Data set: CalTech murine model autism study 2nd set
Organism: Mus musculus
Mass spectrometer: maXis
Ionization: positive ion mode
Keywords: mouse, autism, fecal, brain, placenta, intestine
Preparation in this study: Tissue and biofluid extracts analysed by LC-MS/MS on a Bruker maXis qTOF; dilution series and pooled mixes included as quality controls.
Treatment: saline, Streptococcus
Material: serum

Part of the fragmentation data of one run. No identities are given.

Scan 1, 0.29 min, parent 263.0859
80.9464[23]
82.9244[4]
82.9457[53]
83.0213[4]
85.0276[4]
119.0019[3]
127.0378[5]
148.0312[4]
150.9728[3]
152.9771[6]
189.9766[3]
191.0771[3]
193.0022[3]
202.9815[3]
203.0184[4]
203.0524[100]
204.0185[2]
204.0598[14]
206.0484[1]
206.9234[4]
211.0179[4]
219.9550[4]
226.0394[3]
228.0263[10]
245.0433[4]
247.0857[3]

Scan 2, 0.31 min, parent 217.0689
83.9610[1]
85.0281[24]
86.0333[5]
98.9206[4]
112.0778[2]
127.0241[2]
128.9890[2]
144.1010[7]
151.9401[2]
154.9705[2]
159.0433[3]
159.0661[6]
175.0237[2]
178.9488[3]
192.9988[2]
210.1001[2]
211.0148[2]
215.0167[2]
217.0688[100]

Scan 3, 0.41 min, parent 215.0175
100.9910[8]
115.9671[6]
125.9906[5]
140.0181[9]
140.9884[7]
142.0188[14]
146.9996[6]
151.9384[6]
155.1064[6]
162.9129[7]
162.9625[5]
165.0077[12]
167.9465[5]
174.9816[6]
174.9980[5]
178.0278[7]
193.0040[17]
194.0456[6]
211.0095[7]
215.0173[100]

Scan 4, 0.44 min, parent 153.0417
94.0090[5]
106.0518[14]
124.0143[10]
136.0143[13]
141.0282[10]
153.0425[100]

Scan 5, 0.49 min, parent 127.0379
81.0338[10]
84.9597[38]
99.0039[9]
101.0314[6]
102.9688[15]
110.0397[9]
127.0388[100]

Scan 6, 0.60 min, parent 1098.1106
115.0511[2]
117.0574[2]
132.0809[2]
134.0564[2]
142.0656[2]
159.9054[2]
160.0413[2]
160.0759[100]
161.0787[9]
162.1839[2]
177.0486[2]
177.0704[2]
177.1025[83]
178.1055[17]
180.1093[2]
269.1487[3]
393.8496[2]
527.9174[2]
551.4256[2]
601.1479[2]
712.7102[2]
877.5161[2]
886.5516[2]
896.4661[2]
922.0029[3]
940.5790[2]
943.9937[3]
1047.9382[3]

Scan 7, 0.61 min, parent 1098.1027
127.0344[2]
160.0761[100]
161.0802[19]
177.0607[2]
177.1035[95]
178.1081[14]
194.9349[2]
270.9735[2]
389.9349[2]
525.8873[2]
543.7206[2]
565.9488[2]
656.8145[3]
677.9482[2]
733.6594[2]
789.9182[2]
881.9663[2]
889.0103[2]
899.6901[2]
922.0115[5]
923.0450[2]
955.2144[2]
986.4164[2]
995.9411[2]
1029.9116[2]
1032.4752[2]
1047.9073[2]
1047.9343[2]

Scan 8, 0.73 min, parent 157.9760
95.9744[17]
97.9696[78]
106.9980[40]
112.9767[24]
113.9680[100]
115.9701[22]
116.0469[20]
125.0081[26]
128.9476[21]
131.9779[75]
132.9538[17]
135.0528[21]
136.9549[17]
140.0079[17]
141.9609[59]
143.0437[26]
143.0750[18]
145.9464[32]
151.9824[17]
153.9604[22]
157.9745[62]

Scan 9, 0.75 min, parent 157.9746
89.9395[40]
95.9753[76]
97.9672[100]
113.9640[90]
114.9666[57]
115.0555[43]
125.0075[86]
130.0145[57]
131.9826[33]
153.9540[29]
157.9716[43]

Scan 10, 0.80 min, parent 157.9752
95.9758[65]
97.9674[73]
111.9729[28]
113.9633[76]
115.0554[44]
117.0601[38]
125.0052[100]
128.9817[35]
131.0503[27]
131.0734[25]
131.9748[34]
132.0803[32]
133.0738[35]
134.0224[24]
135.0291[46]
135.9461[35]
141.9614[25]
142.0676[19]

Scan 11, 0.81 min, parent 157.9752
88.9542[42]
95.9547[26]
97.0158[49]
97.9670[83]
111.9756[68]
113.9645[100]
114.9691[42]
115.0508[57]
115.9520[40]
117.0532[42]
120.0256[54]
125.0064[40]
131.9763[40]
136.9530[49]
141.9557[63]
157.9727[58]

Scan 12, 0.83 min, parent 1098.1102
115.0555[2]
130.0642[1]
132.0799[1]
133.0650[1]
133.0770[1]
160.0766[97]
161.0813[16]
162.0813[2]
177.0534[1]
177.1026[100]
178.1065[7]
179.0878[2]
284.1135[1]
789.9917[1]
804.9262[1]
922.0141[2]

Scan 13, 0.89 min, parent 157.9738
95.9807[20]
97.9673[100]
111.9715[41]
113.9598[41]
115.9784[40]
124.9756[27]
125.0060[35]
128.9488[22]
129.9815[30]
131.0506[20]
131.0751[29]
131.9708[46]
132.0790[28]
133.0677[29]
141.9580[96]
151.9478[25]
157.9743[22]

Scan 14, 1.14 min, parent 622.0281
242.9256[5]
245.9368[3]
246.9223[8]
246.9462[4]
264.9352[5]
287.9481[12]
289.9492[3]
311.9477[5]
336.9442[4]
343.9594[5]
349.9795[3]
350.9371[4]
351.9642[10]
352.9444[4]
393.9737[9]
394.9803[3]
413.9839[4]
416.8259[4]
455.9844[4]
465.3110[4]
478.0004[3]
495.3981[4]
497.4151[3]
540.0020[8]
541.0202[5]
576.7018[4]
583.1036[3]
622.0258[100]

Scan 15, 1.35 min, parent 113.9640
90.9495[28]
91.9520[19]
100.9442[21]
113.9618[100]

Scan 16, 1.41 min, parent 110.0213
87.0053[100]
96.0108[49]
99.0146[7]
99.9496[7]
104.9910[4]
105.0723[5]
105.1164[3]
110.0223[7]

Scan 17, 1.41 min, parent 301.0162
131.0346[11]
137.9792[9]
143.0620[8]
158.0751[7]
173.0791[10]
180.0294[11]
185.0809[37]
186.0927[19]
191.0234[12]
202.1022[6]
203.1191[9]
204.0238[9]
208.9481[9]
218.1158[8]
219.0639[10]
221.0266[7]
221.0600[100]
222.0664[7]
223.0520[6]
223.0782[13]
249.0897[7]
250.1136[12]
256.8776[5]
262.9558[9]
272.8559[7]
276.8712[9]
277.9565[11]
301.0167[8]

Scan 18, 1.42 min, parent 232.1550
84.0800[3]
85.0275[19]
100.9706[3]
126.0910[2]
134.9975[3]
145.8980[2]
151.0080[2]
162.9749[3]
173.0833[10]
176.9775[2]
181.9525[3]
207.9709[5]
219.0434[2]
221.0699[2]
232.1570[100]

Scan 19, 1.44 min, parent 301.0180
86.0979[5]
107.0583[6]
112.0856[5]
140.0773[4]
176.0589[6]
177.1030[5]
180.0342[5]
185.0798[15]
186.0907[37]
187.0931[18]
190.0670[6]
196.0757[5]
204.0356[13]
219.0422[10]
221.0587[100]
222.0397[6]
222.0600[8]
223.0589[17]
224.0558[9]
225.0367[6]
258.0622[4]
273.1512[5]
275.8947[5]
281.0323[5]
295.8637[4]
296.8785[5]
298.9275[5]
301.0185[35]

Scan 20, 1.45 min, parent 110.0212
87.0066[83]
88.0055[18]
88.0248[9]
96.0118[78]
99.0145[100]
99.9370[13]
110.0204[12]

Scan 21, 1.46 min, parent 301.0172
107.0583[8]
118.0534[9]
119.0636[5]
160.0899[7]
170.0693[12]
185.0833[49]
185.9041[3]
186.0889[68]
194.0441[6]
204.0397[5]
206.0340[3]
216.0948[6]
219.0448[6]
221.0559[100]
221.1661[2]
222.0620[6]
223.0002[6]
223.0588[24]
236.9953[4]
252.8925[4]
268.9382[3]
272.1844[6]
274.1581[6]
278.8866[4]
286.1636[4]
290.9931[5]
299.1646[5]
301.0199[9]

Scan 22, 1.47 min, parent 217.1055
84.9479[4]
193.0020[23]
196.0267[7]
203.0949[9]
211.0107[9]
213.0370[4]
217.1090[100]

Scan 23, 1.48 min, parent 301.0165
129.0750[16]
151.9817[13]
159.9780[7]
167.9766[9]
170.0728[8]
178.0408[6]
185.0827[34]
186.0870[35]
187.0902[21]
189.9917[19]
197.1296[8]
221.0574[100]
222.0580[27]
223.0588[19]
223.8196[11]
224.0677[9]
238.9439[7]
258.0706[6]
275.9810[10]
292.1677[7]
301.0142[31]

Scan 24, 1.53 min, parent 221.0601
121.1000[7]
147.0322[5]
148.0157[7]
158.9353[10]
163.0276[6]
163.0734[5]
185.0480[9]
185.0852[45]
186.0912[59]
187.0941[7]
198.8911[8]
204.0156[5]
209.9802[11]
216.0355[8]
221.0614[100]

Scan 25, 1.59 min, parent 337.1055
84.0812[12]
84.9595[9]
101.0057[12]
110.0710[13]
160.1146[12]
163.0380[10]
177.1000[10]
181.0515[8]
184.0275[8]
192.9079[16]
214.1055[12]
222.8426[13]
229.1636[14]
231.0501[11]
240.9229[11]
245.0277[9]
265.1450[13]
265.9748[17]
267.1695[12]
277.0406[10]
298.0187[9]
309.0667[12]
312.9670[14]
314.2112[9]
314.9625[9]
315.9380[6]
330.0069[13]
337.1029[100]

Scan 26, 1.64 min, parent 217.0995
128.9729[12]
133.9308[6]
141.1537[5]
144.0815[100]
169.9490[6]
176.0000[11]
186.0685[13]
188.0640[8]
192.9420[10]
192.9989[9]
212.9545[10]

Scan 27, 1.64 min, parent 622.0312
170.9188[4]
208.9250[4]
228.9668[4]
232.9156[4]
234.9117[4]
244.9242[3]
245.9215[4]
286.9427[3]
291.9244[3]
311.1225[5]
329.9605[4]
352.9203[4]
373.9301[4]
387.9750[4]
415.9756[4]
417.2209[15]
455.9841[8]
468.9730[4]
478.0148[8]
490.8751[5]
491.5486[5]
511.9151[4]
513.2529[4]
530.4751[6]
537.0610[4]
540.0103[13]
601.2988[4]
622.0310[100]

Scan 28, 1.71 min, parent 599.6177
86.0980[20]
120.0833[11]
145.0591[7]
145.0966[11]
175.1184[8]
189.0875[6]
191.0931[7]
217.0797[15]
226.1209[8]
231.1017[8]
231.1499[7]
244.1000[6]
245.0800[8]
257.1551[6]
328.1114[7]
331.1941[7]
387.7062[10]
445.2558[38]
476.8216[7]
500.7367[6]
555.2486[7]
568.7642[14]
574.2965[14]
575.2866[6]
576.3088[6]
593.6213[8]
593.9449[10]
599.6144[100]

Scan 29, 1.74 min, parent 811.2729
136.0755[21]
187.0716[22]
205.0838[69]
231.0669[12]
318.1763[16]
380.1470[15]
405.1942[12]
408.1393[11]
417.1259[16]
486.1746[13]
520.2330[10]
553.1963[14]
580.1885[29]
581.1962[12]
619.4296[11]
629.2656[14]
669.2502[14]
669.7676[11]
695.2242[12]
696.2214[13]
702.9689[10]
718.3281[83]
719.3261[44]
762.2889[26]
771.2893[100]
771.7966[99]
772.3118[44]
772.8036[31]

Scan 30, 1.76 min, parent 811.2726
136.0780[22]
173.1263[16]
185.0535[20]
187.0708[20]
205.0809[50]
229.1223[15]
251.1072[12]
279.1048[13]
302.0992[21]
346.0909[13]
383.1722[16]
394.1374[19]
401.1632[13]
509.1633[19]
580.1806[22]
582.1996[13]
630.2749[12]
669.2477[26]
695.2145[28]
718.2679[14]
718.3289[88]
719.3278[21]
720.3428[21]
727.2741[22]
771.2888[100]
771.7886[85]
772.2930[52]
772.8036[13]

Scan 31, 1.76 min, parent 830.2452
141.0675[8]
175.0733[11]
205.0854[14]
211.0659[10]
259.1752[8]
337.9082[10]
338.8463[8]
362.0761[9]
393.1848[10]
423.1255[9]
493.1521[8]
500.6747[10]
744.0520[9]
745.7586[11]
746.2369[22]
757.7538[10]
758.5662[8]
782.7800[11]
783.2590[13]
790.2695[100]
790.7578[58]
791.2644[46]
791.5289[11]
791.7742[12]
793.2737[11]
793.7831[28]
827.9397[10]
830.2516[16]

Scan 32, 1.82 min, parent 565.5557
86.0897[10]
120.0760[19]
152.1541[14]
175.1095[11]
209.0221[10]
289.1114[10]
313.0989[11]
326.9492[11]
337.1059[10]
341.1092[10]
358.9228[12]
383.1402[11]
408.9847[11]
430.1950[11]
468.6761[11]
469.9942[10]
526.5507[12]
536.5627[10]
549.9023[12]
550.2175[18]
550.5413[14]
551.1550[10]
551.2142[12]
555.8995[11]
556.5778[12]
562.5788[26]
563.8536[13]
565.5573[100]

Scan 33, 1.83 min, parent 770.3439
118.0889[9]
129.1007[19]
172.0711[7]
175.1088[26]
187.0715[6]
189.0855[15]
199.0704[7]
217.0905[7]
218.0861[7]
226.1187[8]
232.1324[8]
289.1494[7]
290.1628[8]
334.1337[6]
382.0431[6]
430.0688[6]
430.2026[8]
461.7023[7]
477.5843[7]
482.9181[6]
505.2348[9]
612.8055[7]
618.3086[8]
646.2717[8]
665.4120[8]
690.6723[6]
711.8069[6]
770.3458[100]

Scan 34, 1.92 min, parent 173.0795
76.0417[21]
83.0871[11]
84.9576[11]
99.0453[12]
109.1027[50]
119.0838[6]
121.0665[25]
128.9867[11]
131.9294[20]
131.9899[13]
146.9675[9]
149.9225[11]
149.9463[40]
150.0143[74]
150.9017[9]
151.0248[22]
151.9357[15]
155.1063[26]
167.9541[20]
168.0277[8]
170.0506[19]
173.0784[100]

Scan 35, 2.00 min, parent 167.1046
84.9593[35]
102.9722[9]
107.0829[12]
109.0571[22]
120.9766[15]
124.0869[12]
125.0956[11]
125.9853[21]
135.9649[10]
143.9991[48]
154.0681[17]
162.0099[27]
164.0371[10]
167.1078[100]

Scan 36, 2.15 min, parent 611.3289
89.0603[4]
99.0459[2]
113.0547[3]
133.0904[10]
177.1142[6]
221.1445[2]
230.9294[2]
327.1987[3]
331.1776[2]
333.2990[2]
340.1836[3]
437.2340[4]
437.7437[2]
470.2931[3]
556.8285[2]
576.7255[2]
579.3466[2]
594.3302[2]
600.3306[18]
600.8373[9]
601.3361[3]
608.2615[4]
608.3220[15]
608.7466[2]
608.8316[18]
609.3218[8]
609.8282[3]
611.3280[100]

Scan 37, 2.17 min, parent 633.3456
83.0498[3]
89.0596[4]
132.9925[3]
133.0865[7]
189.0465[4]
233.0752[3]
277.1018[5]
301.1261[3]
310.1595[3]
365.1537[3]
393.2559[3]
394.2108[3]
437.2349[3]
483.2731[2]
507.2842[3]
512.1290[3]
523.9812[3]
568.6158[3]
589.8477[2]
611.3806[3]
618.3603[3]
622.3515[12]
622.8502[14]
623.3584[6]
630.3260[17]
630.8386[24]
631.3412[12]
633.3474[100]

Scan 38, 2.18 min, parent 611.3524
87.0440[45]
89.0618[58]
113.0591[29]
133.0884[100]
134.0873[36]
177.1114[53]
199.0969[21]
205.1083[22]
242.1963[24]
243.1254[25]
307.6819[29]
316.1829[21]
327.1946[24]
331.1774[34]
383.2728[28]
438.2401[23]
451.7197[20]
492.2568[26]
503.3006[27]
524.2980[21]
541.3639[28]
548.7892[31]
549.3034[27]
600.8420[24]
608.3217[55]
608.8187[31]
609.3397[29]
609.8427[27]

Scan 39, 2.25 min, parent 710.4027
83.0219[8]
87.0456[19]
89.0601[29]
133.0854[13]
134.0652[8]
177.1117[13]
199.1328[10]
220.1285[9]
221.1381[17]
318.6610[10]
348.9507[10]
437.2247[17]
481.2559[15]
514.2352[9]
547.2905[8]
569.2697[8]
569.3397[9]
570.3146[13]
603.9849[9]
635.5825[9]
676.3889[10]
686.7481[9]
699.4147[9]
699.9270[15]
700.4343[11]
707.3663[13]
707.9238[24]
710.4045[100]

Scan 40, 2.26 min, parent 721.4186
89.0614[39]
109.0334[19]
133.0844[44]
163.0324[16]
177.1167[75]
195.1233[17]
218.1083[19]
221.1345[32]
294.1753[17]
327.1964[16]
376.1933[20]
416.9182[17]
419.2314[23]
441.2803[17]
459.2881[20]
463.2527[17]
525.2930[38]
545.3071[17]
558.8361[17]
569.3158[24]
699.9056[17]
710.4039[29]
710.8934[18]
717.9048[18]
718.3822[100]
718.9057[76]
719.4258[68]
719.8967[17]

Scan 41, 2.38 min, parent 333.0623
146.1187[12]
149.0597[22]
167.0147[10]
189.0034[11]
194.9137[13]
200.9405[9]
202.9973[9]
204.8907[10]
208.9674[12]
215.0280[11]
215.0563[13]
217.0190[16]
233.9666[12]
242.9699[13]
264.0558[24]
265.0824[13]
268.9388[14]
272.1120[10]
274.1169[10]
285.9920[12]
291.2307[14]
297.0312[23]
297.1718[10]
298.0465[17]
331.0452[13]
331.1716[10]
331.2151[19]
333.0672[100]

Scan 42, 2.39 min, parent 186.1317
84.9598[10]
105.9371[9]
114.9728[8]
116.9745[16]
117.9818[14]
118.9734[9]
119.9754[8]
126.9670[12]
127.0508[12]
127.0839[11]
145.1058[40]
160.0368[13]
161.1776[13]
161.9775[12]
162.9665[9]
163.1144[84]
164.9064[9]
164.9932[8]
165.0043[10]
179.9791[26]
181.0137[11]
181.1234[41]
182.1243[5]
186.1310[100]

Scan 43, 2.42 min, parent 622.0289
89.0600[12]
120.0809[13]
129.1022[6]
136.0724[10]
143.0800[6]
191.0857[8]
219.0608[6]
240.0479[7]
245.9463[10]
251.1045[10]
272.1144[6]
289.9157[8]
323.9633[6]
376.9052[6]
412.8620[7]
415.9780[7]
448.9912[6]
477.9736[6]
482.2729[10]
540.0045[9]
545.2850[6]
564.9899[9]
606.8663[6]
612.2738[8]
614.3416[7]
617.3550[7]
620.4897[6]
622.0294[100]

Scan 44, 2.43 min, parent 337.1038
99.9878[11]
127.0308[9]
168.8670[8]
168.9838[7]
186.9454[12]
203.0829[11]
210.0398[11]
213.0264[8]
216.0194[9]
217.9867[12]
226.0304[14]
227.0073[10]
238.9926[12]
240.0394[13]
279.1600[5]
289.0993[10]
289.9143[9]
290.0890[11]
294.9427[8]
295.0818[9]
311.0788[6]
312.9969[13]
315.0864[7]
315.1105[6]
319.2132[11]
324.8850[8]
335.0216[8]
337.1047[100]

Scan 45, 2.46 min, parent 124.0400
99.9470[9]
103.0182[11]
124.0388[100]

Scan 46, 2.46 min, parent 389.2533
118.0028[7]
143.0870[7]
151.1144[9]
189.0173[9]
190.0372[8]
211.0935[8]
217.0096[10]
233.1929[6]
249.0697[7]
261.1060[6]
274.9789[5]
281.0015[10]
285.2203[8]
302.9821[7]
324.1443[13]
328.1377[8]
328.9240[10]
330.1931[4]
354.9786[12]
387.1934[12]
387.2428[6]
389.2543[100]

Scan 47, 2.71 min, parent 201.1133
81.0324[2]
99.0437[18]
100.0472[2]
107.0528[1]
109.0324[2]
124.0839[2]
127.0398[100]
128.0456[3]
129.0524[2]
135.9424[2]
145.0517[6]
146.9622[1]
148.9758[2]
158.9600[5]
161.1030[2]
173.9973[1]
175.0269[1]
176.9734[4]
177.0121[3]
177.9776[2]
178.9513[2]
181.0766[3]
183.0019[1]
183.0439[2]
183.1033[20]
201.1134[7]

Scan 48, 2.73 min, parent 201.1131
95.0179[3]
99.0452[33]
99.1139[4]
100.0450[3]
127.0120[5]
127.0389[100]
128.0452[12]
145.0321[3]
145.9424[4]
146.9643[4]
155.9784[3]
156.9860[3]
158.9620[3]
160.0936[5]
171.0338[3]
172.9841[3]
174.1006[4]
178.0544[3]
178.2282[3]
183.1042[41]
184.1000[4]
185.1215[3]
197.0316[3]
201.1139[8]

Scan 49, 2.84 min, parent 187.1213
97.0626[60]
98.9880[62]
100.9973[90]
131.0046[62]
134.9651[50]
145.1021[67]
146.9630[50]
163.1151[79]
163.9404[64]
163.9630[52]
164.0629[67]
164.1157[76]
165.0530[69]
166.9788[26]
175.0498[100]
177.9907[38]
181.0229[98]
183.0146[98]

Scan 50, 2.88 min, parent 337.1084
149.0497[10]
181.1037[9]
181.9279[6]
186.9423[6]
211.0370[7]
218.0117[6]
222.9999[6]
267.9770[9]
271.1588[8]
278.1905[9]
285.0678[8]
289.9563[8]
291.7525[15]
292.8746[7]
293.9427[8]
315.0900[10]
315.1492[8]
318.1317[6]
319.2258[7]
325.0835[10]
335.1958[9]
335.2334[18]
337.1079[100]

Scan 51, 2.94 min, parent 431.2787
104.0900[6]
114.9877[8]
135.0847[6]
152.1478[4]
158.9701[5]
207.8055[4]
221.9704[7]
243.0512[4]
245.1316[4]
269.1272[4]
270.9406[6]
279.0801[6]
294.9420[4]
308.8632[5]
311.9667[11]
313.2179[7]
318.9276[6]
329.0145[4]
341.1579[4]
360.9303[6]
380.4651[7]
392.7318[5]
395.9006[6]
407.6525[4]
414.0182[5]
424.4725[8]
428.9183[5]
431.2763[100]
